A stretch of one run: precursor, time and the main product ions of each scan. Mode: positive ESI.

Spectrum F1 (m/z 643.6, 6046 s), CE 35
mass/charge | Abundance
282.3 | 11.7
308.4 | 7.2
335.4 | 100.0
336.3 | 35.2
337.4 | 10.1
356.1 | 8.7
455.2 | 6.8
522.3 | 8.0
551.4 | 10.9
552.3 | 9.5
555.3 | 7.4
556.1 | 8.0
571.2 | 12.9
583.4 | 20.7
584.4 | 9.9
585.4 | 9.1
593.2 | 26.6
594.2 | 24.9
599.1 | 7.9
607.5 | 18.2
611.2 | 15.3
625.4 | 66.7

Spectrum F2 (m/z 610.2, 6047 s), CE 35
mass/charge | Abundance
221.1 | 6.1
222.0 | 2.1
250.9 | 2.1
267.0 | 19.5
268.0 | 7.8
269.1 | 14.0
281.1 | 7.2
282.1 | 6.2
283.1 | 9.0
284.6 | 3.7
355.0 | 66.3
356.0 | 44.8
357.1 | 100.0
371.0 | 3.4
372.0 | 2.5
373.1 | 5.4
417.1 | 2.8
490.9 | 2.0
551.3 | 3.2
578.8 | 3.3
593.3 | 7.3
594.4 | 7.7

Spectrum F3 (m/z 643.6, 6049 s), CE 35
mass/charge | Abundance
267.1 | 6.1
308.5 | 6.0
335.4 | 100.0
336.5 | 28.7
371.6 | 5.9
522.4 | 7.4
551.5 | 6.8
567.5 | 13.3
569.4 | 16.5
570.4 | 8.7
574.7 | 6.1
583.1 | 14.0
583.7 | 7.6
584.5 | 5.8
593.1 | 23.6
594.4 | 17.7
597.6 | 6.2
599.9 | 5.7
609.6 | 6.0
611.0 | 11.8
625.3 | 59.8
626.3 | 10.6

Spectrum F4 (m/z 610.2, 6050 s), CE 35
mass/charge | Abundance
221.0 | 5.4
222.0 | 3.1
223.1 | 2.7
251.0 | 2.0
267.0 | 18.2
268.0 | 8.9
269.0 | 15.5
281.1 | 7.3
282.2 | 4.1
283.1 | 6.2
284.9 | 3.0
305.3 | 2.6
355.1 | 55.2
356.0 | 42.4
357.0 | 100.0
370.9 | 3.2
372.9 | 4.6
491.1 | 2.2
551.4 | 2.6
578.9 | 4.4
593.4 | 8.1
594.3 | 5.1

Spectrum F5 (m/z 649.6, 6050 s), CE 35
mass/charge | Abundance
245.2 | 15.1
263.2 | 13.9
311.3 | 5.3
319.3 | 5.9
323.4 | 8.5
351.3 | 9.5
367.3 | 32.6
369.1 | 19.6
379.1 | 4.1
441.2 | 5.1
445.3 | 6.5
537.4 | 4.4
575.5 | 100.0
589.3 | 4.6
592.5 | 14.3
593.3 | 28.9
603.6 | 4.1
613.5 | 8.2
615.0 | 6.8
630.6 | 11.4
631.5 | 58.4
632.6 | 9.3

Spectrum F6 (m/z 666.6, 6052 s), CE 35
mass/charge | Abundance
297.0 | 11.7
311.4 | 7.2
334.9 | 10.0
345.1 | 24.4
357.2 | 9.0
389.3 | 8.2
406.9 | 10.4
417.5 | 6.9
479.5 | 7.4
521.6 | 7.3
535.6 | 8.3
545.3 | 11.9
549.4 | 6.9
597.4 | 15.0
606.4 | 7.1
607.6 | 11.4
621.3 | 19.2
623.4 | 18.6
635.3 | 9.3
636.1 | 11.1
639.6 | 12.0
649.4 | 100.0

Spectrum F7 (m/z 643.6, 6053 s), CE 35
mass/charge | Abundance
274.9 | 7.3
335.3 | 100.0
336.3 | 73.7
337.4 | 17.7
367.3 | 7.3
393.3 | 9.4
435.1 | 8.6
478.1 | 13.3
567.2 | 11.8
568.2 | 13.6
569.6 | 10.6
583.2 | 18.7
584.5 | 9.2
593.2 | 24.0
594.3 | 14.4
597.8 | 7.4
599.6 | 12.8
601.1 | 8.4
607.2 | 10.4
611.2 | 21.4
625.2 | 76.4
626.1 | 14.1

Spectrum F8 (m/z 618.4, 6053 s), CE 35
mass/charge | Abundance
221.1 | 15.2
222.1 | 4.9
309.3 | 7.0
310.3 | 5.0
325.3 | 12.5
336.3 | 4.9
337.2 | 7.7
352.2 | 61.7
365.2 | 8.1
378.4 | 7.4
389.4 | 8.5
391.5 | 16.8
392.4 | 7.6
437.2 | 4.9
472.3 | 13.5
525.2 | 6.1
526.5 | 11.6
538.3 | 64.5
574.4 | 5.5
582.5 | 17.5
600.3 | 100.0
602.7 | 6.6

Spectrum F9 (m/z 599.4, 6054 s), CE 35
mass/charge | Abundance
208.9 | 8.3
221.1 | 13.3
263.1 | 7.1
265.2 | 8.3
303.3 | 8.6
323.2 | 8.9
377.2 | 9.3
391.3 | 13.2
393.2 | 7.0
401.4 | 13.4
413.5 | 6.9
419.2 | 8.7
427.2 | 7.5
431.2 | 9.1
463.4 | 10.7
507.3 | 12.7
525.3 | 14.8
539.2 | 7.1
563.4 | 18.9
571.5 | 10.4
580.8 | 35.7
581.5 | 100.0

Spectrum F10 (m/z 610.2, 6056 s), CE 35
mass/charge | Abundance
221.1 | 5.1
251.0 | 1.6
267.1 | 20.2
281.0 | 10.1
285.0 | 1.6
355.0 | 100.0
371.0 | 4.8
415.0 | 2.0
489.1 | 1.0
519.3 | 1.0
520.4 | 1.1
549.3 | 6.7
550.3 | 2.6
576.9 | 3.1
579.3 | 1.9
580.3 | 1.2
591.3 | 8.5
592.3 | 4.0
593.1 | 1.3

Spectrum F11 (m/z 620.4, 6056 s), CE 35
mass/charge | Abundance
221.1 | 9.9
223.1 | 7.3
352.3 | 10.8
354.4 | 15.2
501.3 | 14.2
517.3 | 9.4
526.5 | 10.2
527.3 | 9.5
534.2 | 11.3
540.3 | 9.8
545.1 | 47.1
546.5 | 11.2
560.5 | 13.6
561.3 | 100.0
562.3 | 8.4
571.3 | 19.2
575.4 | 16.9
584.3 | 12.6
589.2 | 79.6
593.4 | 16.6
602.3 | 77.4
603.2 | 16.4

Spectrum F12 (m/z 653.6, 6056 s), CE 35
mass/charge | Abundance
200.9 | 18.8
204.8 | 8.1
215.0 | 11.0
219.0 | 7.2
229.0 | 7.5
265.1 | 6.9
319.2 | 7.9
333.3 | 6.4
341.2 | 13.8
355.1 | 9.6
369.2 | 13.5
371.1 | 11.6
383.3 | 43.7
389.3 | 24.2
401.2 | 25.9
406.8 | 8.0
579.3 | 9.3
583.1 | 8.9
593.4 | 8.0
607.2 | 8.1
634.8 | 29.6
635.5 | 100.0

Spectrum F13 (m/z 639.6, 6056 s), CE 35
mass/charge | Abundance
369.4 | 1.1
371.2 | 2.4
389.2 | 7.1
406.7 | 2.6
535.2 | 1.8
552.3 | 1.7
563.4 | 1.3
565.3 | 1.6
567.2 | 5.2
579.2 | 8.3
580.3 | 2.7
581.3 | 1.9
589.2 | 5.8
595.4 | 4.0
597.2 | 100.0
598.3 | 3.5
607.2 | 18.5
608.3 | 3.2
611.3 | 23.1
612.5 | 1.1
621.3 | 24.7
622.3 | 3.3

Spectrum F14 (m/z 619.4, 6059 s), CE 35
mass/charge | Abundance
180.9 | 5.4
221.2 | 14.2
311.1 | 7.5
312.2 | 6.9
338.4 | 4.9
352.2 | 34.8
353.3 | 41.5
365.3 | 6.0
366.3 | 4.4
379.4 | 6.5
389.4 | 7.4
390.2 | 6.8
392.3 | 6.5
393.3 | 8.5
527.4 | 21.2
539.3 | 15.5
545.3 | 6.8
561.4 | 13.2
583.3 | 21.4
601.4 | 100.0
604.5 | 10.1
619.6 | 6.1

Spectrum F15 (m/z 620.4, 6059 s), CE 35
mass/charge | Abundance
213.1 | 9.1
223.1 | 7.1
352.4 | 6.1
353.3 | 22.7
354.2 | 9.5
380.5 | 5.7
446.4 | 7.0
528.3 | 9.0
542.2 | 6.6
545.4 | 25.2
546.2 | 6.9
560.2 | 10.4
561.4 | 24.9
562.4 | 16.0
571.1 | 8.6
575.3 | 6.2
584.6 | 17.2
589.2 | 39.5
593.3 | 7.1
602.4 | 100.0
603.3 | 11.8
620.8 | 9.1

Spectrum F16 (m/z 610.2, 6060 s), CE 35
mass/charge | Abundance
221.0 | 5.3
250.9 | 1.5
265.0 | 1.1
267.0 | 18.8
281.1 | 9.3
284.9 | 2.6
355.0 | 100.0
371.0 | 5.5
415.0 | 1.8
489.0 | 1.5
549.2 | 6.5
550.3 | 3.4
576.7 | 2.0
579.3 | 1.8
580.2 | 1.2
581.4 | 1.0
591.4 | 6.3
592.5 | 3.7

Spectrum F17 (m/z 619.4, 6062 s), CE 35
mass/charge | Abundance
221.1 | 10.7
301.3 | 4.7
312.1 | 4.6
352.2 | 30.3
353.3 | 50.2
364.3 | 7.4
365.4 | 4.7
366.3 | 12.0
379.3 | 11.1
389.7 | 7.6
390.6 | 5.5
391.4 | 7.2
393.3 | 9.0
437.6 | 4.6
527.4 | 14.2
539.5 | 6.2
545.4 | 4.7
561.6 | 5.8
565.5 | 8.4
583.4 | 20.8
601.4 | 100.0
604.4 | 9.1

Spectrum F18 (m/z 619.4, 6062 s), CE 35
mass/charge | Abundance
304.7 | 10.0
311.7 | 12.5
353.3 | 29.9
364.1 | 9.1
367.2 | 11.5
378.1 | 7.1
392.4 | 8.0
419.6 | 7.1
517.3 | 11.4
528.5 | 13.3
545.3 | 18.2
546.3 | 11.4
560.6 | 35.3
561.3 | 50.5
562.3 | 7.3
566.3 | 13.3
573.7 | 7.6
584.3 | 18.9
589.0 | 33.2
593.4 | 14.6
602.5 | 100.0
603.5 | 7.2

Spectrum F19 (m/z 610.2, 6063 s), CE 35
mass/charge | Abundance
219.0 | 1.5
220.9 | 4.2
251.0 | 1.6
265.0 | 1.2
267.0 | 20.0
275.2 | 2.5
281.0 | 10.4
284.9 | 2.8
355.0 | 100.0
371.0 | 4.6
414.9 | 2.0
489.2 | 1.5
531.2 | 1.1
549.3 | 9.8
550.3 | 5.2
576.8 | 2.4
579.3 | 2.7
591.3 | 9.0
592.4 | 4.4

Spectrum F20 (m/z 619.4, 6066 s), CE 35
mass/charge | Abundance
221.1 | 13.1
222.2 | 6.2
225.1 | 5.9
311.0 | 6.8
352.2 | 30.0
353.2 | 51.6
365.4 | 8.3
366.5 | 6.0
378.3 | 6.3
379.2 | 11.8
389.1 | 6.9
390.4 | 13.0
392.5 | 8.9
393.4 | 9.2
525.4 | 5.9
526.4 | 7.3
527.5 | 20.6
539.3 | 15.4
565.6 | 6.3
583.2 | 22.4
601.3 | 100.0
604.4 | 7.5

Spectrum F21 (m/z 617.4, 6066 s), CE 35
mass/charge | Abundance
195.1 | 3.7
197.1 | 5.6
203.2 | 5.8
207.1 | 4.1
209.0 | 3.1
221.1 | 18.9
225.0 | 4.8
233.1 | 4.4
309.5 | 8.7
335.4 | 10.3
364.2 | 3.4
379.3 | 3.5
391.3 | 8.5
401.2 | 3.3
459.2 | 3.7
507.5 | 3.3
511.4 | 6.1
525.4 | 100.0
559.3 | 3.6
581.3 | 12.0
585.3 | 6.6
599.3 | 78.9

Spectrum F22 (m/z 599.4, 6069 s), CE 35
mass/charge | Abundance
219.0 | 31.9
221.2 | 15.5
233.0 | 13.9
255.1 | 18.2
261.4 | 13.8
268.2 | 16.0
269.3 | 30.4
271.0 | 15.8
299.3 | 16.3
363.3 | 36.3
378.2 | 18.9
379.2 | 16.4
490.5 | 14.7
526.1 | 15.1
556.9 | 20.3
557.6 | 26.6
564.4 | 21.6
567.4 | 18.0
572.4 | 20.2
581.8 | 66.4
582.5 | 100.0
585.4 | 25.5

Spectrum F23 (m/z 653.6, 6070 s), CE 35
mass/charge | Abundance
201.1 | 22.3
204.9 | 7.2
215.0 | 15.7
219.0 | 10.2
232.9 | 12.2
327.2 | 10.7
341.3 | 14.2
355.2 | 25.0
369.3 | 11.2
371.2 | 16.6
383.2 | 100.0
389.2 | 19.0
401.2 | 29.3
407.0 | 9.8
481.3 | 6.8
593.5 | 13.8
599.6 | 7.8
607.2 | 10.3
621.2 | 10.1
634.9 | 28.4
635.5 | 70.6
636.6 | 7.4

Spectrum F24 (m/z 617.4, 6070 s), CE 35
mass/charge | Abundance
209.0 | 6.8
220.9 | 8.4
233.2 | 5.4
249.2 | 4.0
307.4 | 4.3
309.3 | 18.9
310.3 | 4.0
335.4 | 17.1
336.3 | 6.8
359.3 | 6.1
369.2 | 4.9
391.4 | 6.4
409.2 | 5.7
425.3 | 6.3
472.6 | 4.4
525.4 | 72.7
529.5 | 6.0
557.5 | 5.3
559.6 | 7.6
581.2 | 8.4
585.4 | 5.5
599.3 | 100.0

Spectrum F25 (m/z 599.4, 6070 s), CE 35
mass/charge | Abundance
220.9 | 22.6
223.0 | 9.2
268.2 | 56.8
299.2 | 12.9
311.3 | 9.8
364.9 | 9.0
375.3 | 11.4
377.2 | 8.9
391.2 | 18.8
393.1 | 9.7
427.3 | 8.5
431.3 | 16.5
493.1 | 14.3
507.4 | 13.9
525.3 | 14.6
541.3 | 11.5
553.4 | 8.6
555.5 | 9.8
563.5 | 11.8
571.7 | 9.8
580.8 | 100.0
581.6 | 74.3

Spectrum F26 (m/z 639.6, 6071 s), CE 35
mass/charge | Abundance
369.2 | 6.5
371.2 | 11.4
389.2 | 29.6
407.0 | 6.0
460.3 | 8.3
545.3 | 5.7
565.3 | 31.3
566.3 | 26.6
567.4 | 7.2
579.3 | 61.2
580.4 | 26.9
581.4 | 10.4
589.3 | 22.5
593.3 | 43.8
594.4 | 12.1
595.4 | 91.7
596.3 | 36.3
597.5 | 10.4
607.2 | 27.4
611.4 | 21.8
621.3 | 100.0
622.2 | 12.2

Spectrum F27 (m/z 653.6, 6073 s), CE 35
mass/charge | Abundance
201.0 | 11.7
204.9 | 7.8
215.0 | 9.6
229.1 | 8.2
243.1 | 13.7
247.0 | 6.7
323.1 | 6.3
333.3 | 12.7
355.4 | 19.3
369.1 | 10.0
371.4 | 13.0
373.2 | 12.3
383.3 | 100.0
389.2 | 16.2
401.3 | 29.8
407.1 | 7.2
439.5 | 11.3
579.2 | 18.0
593.4 | 12.2
603.5 | 8.3
621.3 | 12.9
635.4 | 97.1

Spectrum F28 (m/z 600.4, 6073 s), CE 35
mass/charge | Abundance
207.1 | 7.6
211.2 | 12.5
223.2 | 10.6
237.2 | 9.7
255.2 | 10.7
257.3 | 9.2
268.7 | 12.2
269.4 | 12.8
299.2 | 9.6
329.4 | 7.9
361.1 | 9.2
363.3 | 7.8
392.2 | 7.6
423.3 | 8.3
554.0 | 9.1
556.8 | 7.9
557.6 | 9.2
564.4 | 20.1
581.6 | 19.2
582.4 | 100.0
583.4 | 8.3
585.3 | 10.2

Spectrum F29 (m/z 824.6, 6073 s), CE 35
mass/charge | Abundance
253.1 | 20.2
337.6 | 25.2
346.9 | 18.3
367.4 | 22.7
525.3 | 35.3
535.3 | 24.2
627.1 | 39.6
636.2 | 52.6
684.5 | 25.9
699.5 | 20.9
700.9 | 44.4
715.6 | 33.0
724.5 | 32.3
730.3 | 27.8
733.8 | 29.6
764.3 | 45.7
774.4 | 80.5
787.4 | 41.0
788.4 | 42.6
792.3 | 38.8
806.4 | 100.0
824.8 | 27.7

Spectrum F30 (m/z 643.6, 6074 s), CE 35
mass/charge | Abundance
293.2 | 14.8
309.0 | 27.9
325.2 | 16.6
335.4 | 75.3
336.4 | 89.2
337.4 | 48.9
371.0 | 19.4
377.6 | 14.8
503.4 | 15.1
523.4 | 27.0
541.6 | 27.5
566.5 | 10.8
569.1 | 13.3
577.1 | 33.2
585.4 | 13.1
595.4 | 11.6
608.6 | 14.4
611.3 | 20.7
613.3 | 19.2
625.1 | 10.7
626.4 | 100.0
627.3 | 55.8

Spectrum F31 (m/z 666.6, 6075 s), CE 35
mass/charge | Abundance
311.4 | 18.2
345.3 | 28.4
389.2 | 23.0
399.3 | 9.0
406.9 | 11.8
415.3 | 22.2
427.1 | 7.6
429.2 | 13.9
447.0 | 11.6
481.6 | 7.9
536.7 | 10.5
567.4 | 8.9
593.3 | 9.5
597.2 | 16.6
600.3 | 14.7
607.2 | 14.6
618.4 | 19.1
621.6 | 12.9
625.5 | 10.3
631.4 | 12.6
635.2 | 11.6
649.3 | 100.0

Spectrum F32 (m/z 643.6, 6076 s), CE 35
mass/charge | Abundance
221.3 | 5.0
269.2 | 5.7
293.2 | 5.2
335.3 | 100.0
336.4 | 34.4
337.3 | 4.6
389.0 | 5.9
495.2 | 5.5
522.3 | 5.6
541.3 | 6.6
553.8 | 5.6
567.0 | 4.7
569.3 | 4.8
576.5 | 4.6
585.1 | 8.5
594.4 | 6.0
597.5 | 6.7
599.3 | 7.1
607.7 | 13.1
611.1 | 16.7
625.3 | 67.4
626.3 | 17.4

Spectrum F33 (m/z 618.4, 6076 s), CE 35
mass/charge | Abundance
221.2 | 14.7
310.3 | 12.1
311.5 | 8.5
325.2 | 19.0
335.5 | 12.5
352.2 | 100.0
365.3 | 11.9
378.3 | 8.9
391.3 | 8.2
393.5 | 9.4
394.3 | 8.5
412.2 | 11.1
433.1 | 8.6
472.2 | 15.7
526.4 | 35.0
537.9 | 10.3
538.5 | 88.4
582.4 | 18.8
599.9 | 35.2
600.5 | 73.4
601.3 | 10.8
603.6 | 13.4

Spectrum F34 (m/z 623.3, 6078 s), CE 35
mass/charge | Abundance
489.3 | 1.7
531.2 | 1.8
532.7 | 1.3
533.4 | 8.4
534.4 | 2.0
561.1 | 1.1
563.3 | 100.0
564.3 | 26.6
591.2 | 8.0
592.5 | 4.7
593.3 | 43.2
594.3 | 12.6
595.3 | 2.1
605.2 | 13.3
606.3 | 1.9

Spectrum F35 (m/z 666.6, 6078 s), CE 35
mass/charge | Abundance
195.3 | 6.2
239.2 | 5.8
337.3 | 7.0
345.1 | 25.5
389.4 | 17.5
407.0 | 6.7
535.3 | 9.4
537.6 | 9.7
551.1 | 9.9
579.2 | 8.0
604.4 | 10.5
607.2 | 14.8
608.2 | 8.6
610.0 | 7.5
611.3 | 13.3
618.3 | 18.7
619.2 | 7.9
621.2 | 21.0
640.0 | 6.7
648.7 | 6.9
649.4 | 100.0
650.3 | 22.2

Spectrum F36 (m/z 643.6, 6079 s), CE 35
mass/charge | Abundance
213.1 | 4.1
309.4 | 5.0
335.4 | 100.0
336.4 | 19.8
371.2 | 5.5
372.0 | 4.2
446.1 | 4.2
515.5 | 4.7
522.4 | 5.9
567.4 | 4.0
571.3 | 3.5
576.5 | 7.3
585.4 | 4.5
593.8 | 5.6
597.9 | 3.8
599.4 | 6.0
600.5 | 4.0
607.2 | 6.3
608.4 | 4.7
611.2 | 9.7
625.4 | 42.4
626.4 | 11.3

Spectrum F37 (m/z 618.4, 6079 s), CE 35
mass/charge | Abundance
221.1 | 24.4
299.2 | 7.3
310.4 | 24.5
311.2 | 7.7
325.4 | 8.8
336.3 | 9.4
351.6 | 7.5
352.2 | 100.0
365.3 | 6.4
378.3 | 7.8
393.3 | 8.0
463.5 | 6.9
472.3 | 13.4
525.9 | 23.8
526.6 | 14.6
533.9 | 6.6
538.4 | 65.7
582.5 | 16.2
585.7 | 7.5
600.3 | 67.3
601.4 | 6.5
603.3 | 7.0

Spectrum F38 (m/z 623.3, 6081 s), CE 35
mass/charge | Abundance
489.3 | 1.4
490.3 | 1.6
532.3 | 1.8
533.3 | 6.7
534.4 | 7.2
535.3 | 1.2
546.3 | 1.3
563.3 | 78.3
564.3 | 100.0
565.3 | 9.9
591.3 | 5.4
592.5 | 12.8
593.4 | 32.4
594.3 | 46.6
595.3 | 4.9
596.4 | 1.9
605.4 | 7.8
606.3 | 16.6

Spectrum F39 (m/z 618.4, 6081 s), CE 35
mass/charge | Abundance
209.1 | 7.5
221.1 | 8.4
225.0 | 5.7
299.1 | 6.7
309.5 | 9.6
311.2 | 15.2
325.3 | 9.1
352.3 | 100.0
365.4 | 8.0
378.2 | 12.2
389.4 | 10.9
390.8 | 5.7
391.4 | 5.1
472.3 | 13.6
525.3 | 14.9
526.4 | 28.5
538.3 | 64.3
581.5 | 5.1
582.4 | 11.1
599.7 | 21.1
600.5 | 58.2
603.4 | 5.2

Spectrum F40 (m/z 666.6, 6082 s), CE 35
mass/charge | Abundance
311.3 | 5.4
313.0 | 5.7
345.1 | 22.6
389.2 | 15.2
397.2 | 7.1
406.9 | 12.0
415.3 | 12.6
469.4 | 6.2
519.4 | 6.5
522.2 | 6.4
535.3 | 12.7
561.4 | 9.6
593.4 | 7.7
597.1 | 12.0
607.4 | 18.2
618.3 | 14.8
621.4 | 18.3
623.5 | 10.8
631.4 | 9.1
635.4 | 9.0
649.4 | 100.0
650.3 | 13.8

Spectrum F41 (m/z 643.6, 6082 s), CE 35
mass/charge | Abundance
286.9 | 4.6
293.4 | 4.8
308.2 | 13.1
309.4 | 6.7
334.4 | 4.9
335.4 | 100.0
336.4 | 40.2
365.5 | 4.7
371.2 | 5.5
445.2 | 5.9
513.2 | 5.5
559.7 | 7.0
569.0 | 4.4
580.3 | 6.6
583.3 | 17.1
585.5 | 12.2
593.8 | 10.7
608.2 | 15.9
611.3 | 5.6
625.4 | 92.8
626.3 | 5.8
643.4 | 8.7

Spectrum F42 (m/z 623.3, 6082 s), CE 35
mass/charge | Abundance
373.3 | 4.7
390.9 | 2.0
490.4 | 1.6
532.3 | 1.8
533.4 | 1.9
534.4 | 7.3
535.4 | 2.5
562.8 | 1.8
563.6 | 10.9
564.3 | 100.0
565.3 | 36.4
566.3 | 2.0
592.3 | 7.9
593.5 | 8.7
594.3 | 43.5
595.3 | 18.7
596.3 | 3.7
606.3 | 12.5
607.3 | 10.2

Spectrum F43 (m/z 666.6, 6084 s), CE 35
mass/charge | Abundance
292.8 | 8.9
311.4 | 12.3
345.3 | 10.4
446.3 | 8.9
489.0 | 10.4
498.5 | 14.2
522.2 | 9.6
553.6 | 13.0
563.4 | 9.6
568.5 | 11.9
573.2 | 8.1
581.2 | 11.4
599.0 | 17.2
603.3 | 10.2
607.3 | 24.8
610.2 | 22.9
616.9 | 19.8
617.5 | 14.7
635.3 | 14.0
647.4 | 13.4
648.5 | 100.0
649.2 | 26.0

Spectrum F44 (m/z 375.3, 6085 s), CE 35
mass/charge | Abundance
121.0 | 33.2
145.0 | 39.6
157.0 | 30.4
159.0 | 26.8
161.0 | 25.8
173.1 | 29.3
175.1 | 31.0
187.1 | 61.2
197.1 | 25.8
209.2 | 28.8
223.1 | 29.8
225.1 | 25.4
235.1 | 23.1
253.0 | 56.7
265.2 | 48.2
266.2 | 25.1
279.1 | 32.9
291.2 | 29.2
301.2 | 26.2
319.1 | 24.7
347.4 | 41.8
357.3 | 100.0

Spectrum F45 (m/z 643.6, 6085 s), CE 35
mass/charge | Abundance
224.2 | 8.7
266.8 | 10.4
335.6 | 30.6
336.5 | 41.3
337.4 | 18.7
370.8 | 14.6
411.2 | 10.9
447.2 | 10.1
449.2 | 11.3
551.3 | 40.9
577.1 | 15.9
581.4 | 10.5
582.8 | 10.0
595.4 | 21.2
598.4 | 19.8
600.6 | 20.7
601.3 | 9.3
609.5 | 8.7
612.7 | 18.2
613.3 | 12.1
626.4 | 100.0
627.4 | 68.7

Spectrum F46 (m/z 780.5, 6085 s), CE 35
mass/charge | Abundance
397.0 | 20.1
417.4 | 15.2
509.4 | 20.8
513.5 | 18.4
523.6 | 20.4
565.3 | 27.7
575.8 | 23.1
585.5 | 15.6
662.7 | 30.1
663.6 | 33.1
671.7 | 37.5
694.5 | 15.6
705.8 | 20.0
706.4 | 19.6
712.6 | 68.9
713.3 | 44.8
726.7 | 15.2
730.6 | 28.4
731.7 | 25.0
748.7 | 24.0
761.7 | 100.0
762.5 | 84.6

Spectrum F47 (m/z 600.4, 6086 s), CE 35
mass/charge | Abundance
221.0 | 15.8
221.9 | 10.4
233.4 | 11.2
262.2 | 9.6
285.1 | 10.2
300.4 | 10.9
311.2 | 10.6
344.4 | 11.3
362.9 | 11.1
378.3 | 11.6
400.2 | 10.5
431.2 | 13.1
442.7 | 9.4
503.7 | 9.5
510.7 | 13.0
542.4 | 19.7
554.2 | 10.4
557.3 | 16.2
564.3 | 25.6
581.6 | 24.5
582.5 | 100.0
585.3 | 10.9

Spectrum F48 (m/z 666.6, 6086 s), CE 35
mass/charge | Abundance
258.0 | 8.9
396.3 | 15.5
409.5 | 17.2
521.4 | 10.5
599.5 | 15.5
606.2 | 15.2
607.2 | 17.6
608.2 | 9.7
610.5 | 24.2
613.4 | 16.1
617.3 | 29.3
620.2 | 13.3
621.3 | 16.3
623.2 | 12.5
630.2 | 11.2
631.3 | 18.2
634.3 | 16.7
635.2 | 24.0
639.3 | 9.1
648.4 | 100.0
649.3 | 40.3
650.3 | 9.2

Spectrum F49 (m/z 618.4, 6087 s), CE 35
mass/charge | Abundance
221.2 | 12.6
222.0 | 8.4
225.1 | 8.9
299.2 | 7.1
311.1 | 15.4
337.0 | 12.3
352.3 | 58.1
353.4 | 90.8
379.4 | 16.2
390.4 | 13.0
433.5 | 7.9
472.2 | 9.7
473.3 | 24.0
526.6 | 17.3
527.4 | 13.7
531.3 | 9.0
539.2 | 54.5
559.6 | 18.7
575.4 | 7.1
583.3 | 17.9
601.4 | 100.0
604.4 | 17.4

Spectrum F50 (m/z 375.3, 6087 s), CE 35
mass/charge | Abundance
121.0 | 44.8
123.0 | 25.0
145.0 | 45.1
157.0 | 34.2
171.0 | 28.0
173.1 | 34.7
187.1 | 84.7
199.1 | 30.4
209.1 | 44.9
211.2 | 35.8
223.2 | 27.3
237.1 | 35.8
239.1 | 35.9
253.2 | 53.5
265.2 | 33.9
267.3 | 29.5
279.3 | 34.1
291.3 | 32.8
305.2 | 32.6
319.2 | 41.2
347.3 | 71.0
357.3 | 100.0

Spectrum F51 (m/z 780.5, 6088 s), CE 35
mass/charge | Abundance
354.4 | 24.5
417.2 | 37.7
451.3 | 15.9
485.9 | 20.1
518.6 | 29.5
601.6 | 21.9
649.3 | 19.7
652.5 | 19.1
654.1 | 17.3
663.2 | 68.8
680.4 | 25.2
699.9 | 28.8
701.5 | 16.2
706.5 | 17.3
713.3 | 32.1
719.4 | 28.4
730.5 | 46.5
745.5 | 21.3
749.2 | 16.6
761.6 | 63.2
762.5 | 100.0
763.6 | 39.1

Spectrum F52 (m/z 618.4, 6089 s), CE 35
mass/charge | Abundance
207.2 | 9.1
221.2 | 15.8
298.6 | 9.3
310.9 | 13.6
312.2 | 17.1
338.1 | 16.8
352.4 | 69.0
353.2 | 92.3
366.4 | 12.5
379.5 | 11.7
421.3 | 10.8
472.6 | 9.7
473.4 | 20.1
526.5 | 11.5
527.3 | 27.6
538.4 | 16.6
539.4 | 75.5
559.4 | 11.7
561.4 | 9.8
583.4 | 32.4
586.8 | 11.6
601.3 | 100.0

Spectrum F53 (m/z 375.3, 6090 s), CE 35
mass/charge | Abundance
121.0 | 39.8
133.0 | 21.8
145.0 | 35.8
157.0 | 25.2
159.1 | 23.5
171.0 | 22.4
173.0 | 22.3
175.0 | 26.0
183.1 | 25.9
187.1 | 52.3
199.0 | 27.2
209.0 | 29.6
223.1 | 32.3
235.2 | 29.3
239.2 | 28.3
251.0 | 25.2
253.1 | 62.7
265.2 | 36.7
319.1 | 29.6
347.3 | 46.5
356.3 | 25.7
357.3 | 100.0

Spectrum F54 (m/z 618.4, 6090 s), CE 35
mass/charge | Abundance
352.4 | 16.3
353.2 | 11.7
354.3 | 18.7
433.5 | 7.2
520.5 | 5.8
527.9 | 7.4
528.9 | 8.6
533.0 | 7.0
534.4 | 7.8
540.2 | 10.0
545.2 | 16.3
560.7 | 30.5
561.4 | 87.9
562.6 | 11.1
571.4 | 6.4
577.4 | 8.6
584.5 | 12.1
589.3 | 8.4
592.3 | 6.4
593.3 | 39.6
602.4 | 100.0
603.5 | 16.0

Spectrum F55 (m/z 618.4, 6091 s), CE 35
mass/charge | Abundance
221.1 | 9.8
222.2 | 7.0
225.0 | 6.8
301.3 | 7.3
309.4 | 7.4
312.2 | 7.5
352.2 | 38.9
353.3 | 67.3
378.3 | 6.9
379.4 | 7.3
390.8 | 8.9
447.3 | 7.1
473.3 | 10.9
526.5 | 8.5
527.5 | 16.1
538.4 | 16.9
539.5 | 65.7
559.2 | 9.7
583.5 | 14.0
585.2 | 7.0
601.4 | 100.0
604.4 | 15.1

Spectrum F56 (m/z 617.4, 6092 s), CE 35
mass/charge | Abundance
181.0 | 4.2
193.1 | 4.2
206.9 | 4.8
209.1 | 4.8
221.1 | 15.4
225.1 | 8.9
247.2 | 4.8
299.1 | 7.1
308.6 | 5.1
309.5 | 8.6
335.4 | 10.6
347.1 | 4.1
363.6 | 4.5
391.3 | 10.4
425.4 | 4.0
431.4 | 5.3
507.4 | 4.7
525.3 | 99.6
581.3 | 12.9
596.3 | 11.3
599.4 | 100.0
608.3 | 13.4

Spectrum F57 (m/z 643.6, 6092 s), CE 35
mass/charge | Abundance
190.8 | 8.9
262.8 | 10.9
309.4 | 9.8
335.3 | 100.0
336.5 | 93.0
337.5 | 33.5
356.2 | 9.2
357.1 | 8.4
365.2 | 8.2
381.4 | 13.9
428.4 | 14.5
453.2 | 15.7
541.3 | 13.1
552.6 | 10.9
576.7 | 10.8
583.4 | 9.8
595.1 | 10.9
600.5 | 14.8
608.3 | 16.0
612.3 | 10.0
626.3 | 80.0
627.2 | 37.7

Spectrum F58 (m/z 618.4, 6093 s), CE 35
mass/charge | Abundance
302.0 | 6.7
305.4 | 8.9
313.2 | 9.4
338.2 | 6.5
351.9 | 6.5
353.3 | 11.2
354.3 | 14.0
430.3 | 7.2
517.2 | 6.4
528.3 | 10.5
532.6 | 7.3
533.3 | 7.0
540.3 | 28.0
543.4 | 7.1
561.4 | 75.9
584.6 | 8.5
588.4 | 11.2
589.3 | 20.2
593.3 | 28.9
602.3 | 100.0
603.4 | 23.6
605.5 | 7.1

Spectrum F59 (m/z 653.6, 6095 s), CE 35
mass/charge | Abundance
191.0 | 9.4
201.1 | 14.6
204.9 | 7.0
215.0 | 10.1
219.0 | 7.2
247.1 | 8.5
333.2 | 10.9
341.2 | 8.3
355.2 | 19.9
369.3 | 13.8
371.4 | 8.5
373.2 | 9.7
383.3 | 100.0
389.3 | 28.8
401.2 | 29.7
407.0 | 7.8
439.4 | 12.0
593.5 | 8.2
621.3 | 11.3
634.8 | 17.7
635.5 | 71.0
636.2 | 15.0

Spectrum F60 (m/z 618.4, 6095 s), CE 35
mass/charge | Abundance
221.1 | 7.6
338.4 | 7.1
352.3 | 10.9
353.2 | 8.0
354.4 | 17.2
379.4 | 7.6
390.3 | 9.0
430.2 | 6.4
462.5 | 6.9
500.6 | 13.0
527.5 | 8.1
540.4 | 19.5
560.0 | 14.1
561.3 | 100.0
562.4 | 13.1
575.5 | 8.5
584.3 | 8.3
588.1 | 7.4
589.3 | 25.7
593.4 | 20.3
602.3 | 60.6
603.5 | 16.6

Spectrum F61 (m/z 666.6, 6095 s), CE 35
mass/charge | Abundance
270.1 | 4.6
287.0 | 4.2
310.3 | 5.4
311.5 | 8.4
312.3 | 4.0
551.4 | 6.3
580.1 | 4.3
581.1 | 5.2
600.9 | 11.0
609.4 | 7.3
619.6 | 4.8
622.5 | 6.0
623.2 | 3.9
626.6 | 7.1
632.3 | 5.2
635.3 | 5.1
636.2 | 4.9
637.3 | 12.3
638.8 | 4.2
649.6 | 9.4
650.3 | 100.0
650.9 | 6.5

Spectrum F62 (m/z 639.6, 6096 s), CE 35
mass/charge | Abundance
203.1 | 4.2
369.2 | 9.3
371.3 | 12.2
387.2 | 9.1
389.3 | 30.4
406.9 | 14.9
545.2 | 9.5
561.5 | 4.0
577.4 | 6.3
579.2 | 18.8
580.2 | 3.6
581.5 | 8.9
589.2 | 35.1
593.4 | 4.5
595.6 | 9.4
596.4 | 27.2
597.4 | 8.3
598.3 | 3.8
603.4 | 7.3
607.3 | 24.0
611.4 | 25.4
621.3 | 100.0

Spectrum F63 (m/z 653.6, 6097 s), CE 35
mass/charge | Abundance
190.9 | 12.4
201.0 | 20.2
205.0 | 9.3
215.0 | 21.0
219.0 | 13.7
229.0 | 9.0
233.1 | 13.1
327.3 | 12.9
333.3 | 9.1
355.2 | 19.5
369.3 | 9.1
371.3 | 11.3
373.0 | 9.6
383.4 | 100.0
389.3 | 21.3
401.2 | 36.5
406.8 | 8.9
439.4 | 10.5
593.4 | 16.0
621.2 | 12.5
634.8 | 29.9
635.5 | 63.6

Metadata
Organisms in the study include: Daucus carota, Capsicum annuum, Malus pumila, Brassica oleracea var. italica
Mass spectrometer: LTQ-FT (Thermo Fisher Scientific)
Run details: tissue: shoot; isolate: KDRI2022_SE62_KP013; organism: Spinacia oleracea
Project: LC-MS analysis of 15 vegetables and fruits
